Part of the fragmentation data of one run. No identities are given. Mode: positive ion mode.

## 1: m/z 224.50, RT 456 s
10 to 40%: 77.039 91.054 93.071 117.068 118.066 129.070 130.063 134.061 141.001 144.083 145.102 146.062 159.066 165.056 175.091 179.089 181.098 189.076 203.146 207.182 215.128 217.163 220.182. over 40%: 100.077 149.024 188.070 205.158 216.160.

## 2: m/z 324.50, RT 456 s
over 40%: 69.071 73.029 89.059 93.071 112.895 128.066 130.063 136.073 143.072 146.063 152.062 155.073 162.089 197.921 199.174 227.117 231.102 239.151 240.144 263.148 273.100 283.177 303.153 306.159 311.126 316.218 317.135 321.136.

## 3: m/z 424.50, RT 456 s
up to 10%: 131.070 134.089 175.096 178.114 265.165 283.176 309.193 327.200 411.222 419.759 420.262. 10 to 40%: 89.059 177.112 221.138 371.227 409.184 417.261. over 40%: 133.085 415.254 416.259.

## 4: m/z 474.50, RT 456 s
up to 10%: 451.215. 10 to 40%: 456.250 467.191 472.279. over 40%: 453.210 454.217 455.238.

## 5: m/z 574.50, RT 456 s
10 to 40%: 501.312 523.262 551.307 553.321 554.221 557.342 559.275 560.308 561.805 563.318 567.224 570.291 571.304. over 40%: 471.288 552.314 553.230 554.333 556.349 557.248 560.263 561.306 562.312 564.316 568.287 569.269 570.366 571.238 572.344.

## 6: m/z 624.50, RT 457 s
10 to 40%: 221.086 356.076 357.070 574.362 586.358 587.373 602.357 603.335 604.344 606.334 608.341 610.343 611.328 613.203 614.346 615.254 616.377 617.369 619.312 620.330. over 40%: 355.074 605.338 610.184 611.188 612.182 612.313 613.306 622.358.

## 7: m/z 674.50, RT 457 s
10 to 40%: 341.022 355.075 653.352 654.411 654.874 657.337 658.371 664.373 666.352 667.858 668.407 669.348 671.260 672.332. over 40%: 429.088 649.377 652.368 653.397 654.345 656.364 657.273 658.279 659.282 666.400 667.406 668.354 670.394 671.346.

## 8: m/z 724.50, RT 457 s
10 to 40%: 624.363 642.381 684.880 686.431 696.949 697.954 698.423 701.297 702.390 704.924 705.391 705.906 706.400 710.329 710.413 711.399 713.406 714.370 715.635 715.883 718.326 719.311 721.394 722.390. over 40%: 685.430 707.409 708.419 709.419.

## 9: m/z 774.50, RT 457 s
10 to 40%: 709.419 727.434 728.437 734.336 743.438 751.421 752.447 754.398 755.397 755.453 756.427 757.454 758.218 758.440 759.221 759.452 760.222 762.334 763.426 764.433 769.409 770.394. over 40%: 750.431 753.400 765.395 766.393 767.419 768.419.

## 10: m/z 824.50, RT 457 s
10 to 40%: 735.432 754.479 792.443 794.486 801.306 801.994 803.354 803.439 803.935 805.404 806.444 808.396 809.435 811.499 813.430 816.410 816.460 817.504 818.492 819.469 820.444 820.489. over 40%: 804.451 807.416 808.495 809.503 810.481 822.461.

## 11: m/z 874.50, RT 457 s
up to 10%: 274.095 579.528 758.402 840.515 850.497 851.375 858.442 863.476 865.514 866.489 866.997 867.478 868.532 870.408 871.494 872.458. 10 to 40%: 839.507 851.462 852.530 853.497 854.511 855.513 862.493 864.473 874.509. over 40%: 838.511 860.490 861.491.

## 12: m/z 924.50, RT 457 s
10 to 40%: 861.534 893.536 901.489 904.831 905.870 906.438 907.261 907.467 907.543 911.503 912.458 912.876 915.434 916.434 919.399 919.521. over 40%: 900.684 903.504 904.484 905.540 906.538 908.489 908.984 909.476 910.479 917.539 920.493 922.511.

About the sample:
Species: Homo sapiens
Instrument: TripleTOF 5600+
Sample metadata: material: serum; method: SWATH positive mode; clinical group: NASH with hepatocellular carcinoma
Title: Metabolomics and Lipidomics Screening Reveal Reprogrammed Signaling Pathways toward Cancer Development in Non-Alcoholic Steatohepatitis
